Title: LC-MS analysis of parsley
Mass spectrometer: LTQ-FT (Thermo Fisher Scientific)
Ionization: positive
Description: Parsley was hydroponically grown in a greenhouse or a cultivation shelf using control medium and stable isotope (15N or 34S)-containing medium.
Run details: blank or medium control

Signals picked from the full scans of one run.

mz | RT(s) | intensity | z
436.8183 | 6316 | 1.3e3 | -
463.8062 | 6316 | 1.1e3 | -
552.5188 | 6318 | 2.6e3 | -
581.5958 | 6318 | 2.6e3 | -
690.6427 | 6318 | 2.5e3 | -
650.0160 | 6318 | 2.3e3 | -
526.2038 | 6318 | 2.3e3 | -
194.0799 | 6318 | 2.1e3 | -
480.4527 | 6318 | 1.8e3 | -
208.9559 | 6318 | 1.7e3 | -
411.3619 | 6318 | 1.6e3 | -
409.2752 | 6318 | 1.5e3 | -
459.8118 | 6318 | 1.5e3 | -
308.8989 | 6318 | 1.4e3 | -
391.8207 | 6318 | 1.2e3 | -
390.8135 | 6318 | 1.0e3 | -
524.2643 | 6321 | 3.3e3 | 1
521.7562 | 6321 | 2.3e3 | -
736.6799 | 6321 | 1.5e3 | -
381.0502 | 6321 | 1.4e3 | -
442.0164 | 6321 | 1.3e3 | -
194.0791 | 6321 | 1.2e3 | -
405.8365 | 6321 | 1.1e3 | -
526.1942 | 6324 | 2.3e3 | -
414.2998 | 6324 | 2.1e3 | 1
208.9564 | 6324 | 1.9e3 | -
502.2785 | 6324 | 1.6e3 | -
263.9012 | 6324 | 1.5e3 | -
535.7716 | 6324 | 1.4e3 | -
442.0064 | 6324 | 1.4e3 | -
381.0419 | 6324 | 1.3e3 | -
430.2947 | 6327 | 3.2e3 | 1
462.2666 | 6327 | 2.9e3 | 1
501.2165 | 6327 | 1.7e3 | 1
551.1992 | 6327 | 1.6e3 | 1
380.8290 | 6327 | 1.5e3 | -
462.7432 | 6327 | 1.2e3 | -
523.8628 | 6330 | 1.7e3 | -
404.8290 | 6330 | 1.3e3 | 1
450.8341 | 6330 | 1.3e3 | -
480.2770 | 6330 | 1.2e3 | -
535.2041 | 6330 | 1.2e3 | -
232.8835 | 6330 | 1.1e3 | -
464.2822 | 6330 | 1.0e3 | -
477.8222 | 6333 | 1.2e3 | 1
322.9145 | 6336 | 2.9e3 | -
613.8881 | 6336 | 1.5e3 | -
263.9013 | 6336 | 1.5e3 | -
552.4998 | 6336 | 1.4e3 | -
690.6207 | 6336 | 1.4e3 | -
299.0615 | 6339 | 2.7e3 | -
281.9118 | 6339 | 2.1e3 | -
281.0510 | 6339 | 1.2e3 | -
647.8641 | 6339 | 1.0e3 | -
690.6089 | 6348 | 1.6e3 | -
281.9121 | 6358 | 1.5e3 | -
581.6101 | 6358 | 1.2e3 | -
526.2008 | 6361 | 1.5e3 | -
480.4470 | 6365 | 1.1e3 | -
613.8850 | 6368 | 1.2e3 | -
690.6178 | 6368 | 1.1e3 | -
581.5783 | 6368 | 1.0e3 | -
613.9033 | 6381 | 1.9e3 | -
690.6565 | 6390 | 1.8e3 | -
613.9326 | 6393 | 1.5e3 | -
526.2330 | 6393 | 1.1e3 | -
502.2981 | 6399 | 1.1e3 | -
613.9155 | 6402 | 2.0e3 | -
526.2167 | 6402 | 1.8e3 | -
480.4594 | 6402 | 1.2e3 | -
613.9055 | 6404 | 1.9e3 | -
552.5162 | 6404 | 1.5e3 | -
526.2068 | 6404 | 1.5e3 | -
650.0473 | 6413 | 1.5e3 | -
